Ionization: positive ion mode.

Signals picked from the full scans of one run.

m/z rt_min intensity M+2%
193.066 0.91 9.4e1 -
490.144 0.92 4.8e2 -
163.061 0.92 1.1e2 -
523.151 0.92 9.5e1 -
348.048 0.93 1.2e3 -
543.090 0.93 1.0e3 13
325.094 0.93 5.1e2 -
335.045 0.93 4.8e2 -
276.107 0.93 3.3e2 -
127.040 0.93 2.8e2 -
343.103 0.93 2.7e2 -
161.091 0.93 2.0e2 -
145.050 0.93 1.8e2 -
505.136 0.93 1.8e2 -
123.058 0.93 1.7e2 -
706.129 0.93 1.1e2 -
163.058 0.93 1.1e2 -
289.083 0.93 1.0e2 -
503.172 0.94 3.1e2 -
707.151 0.94 1.8e2 -
696.158 0.94 1.1e2 -
332.115 0.94 9.8e1 -
381.043 0.95 3.4e3 -
382.055 0.95 1.1e3 -
383.055 0.95 8.9e2 5
365.083 0.95 6.7e2 -
723.138 0.95 5.0e2 18
1065.204 0.95 1.9e2 -
476.131 0.95 1.5e2 -
261.029 0.95 1.4e2 -
643.114 0.95 1.1e2 -
279.036 0.95 1.1e2 -
484.089 0.95 9.7e1 -
247.038 0.95 9.2e1 -
673.124 0.95 9.2e1 -
263.006 0.96 3.6e2 -
613.108 0.96 1.1e2 -
460.171 0.96 2.9e2 -
277.018 0.96 1.4e2 -
805.116 0.96 1.1e2 -
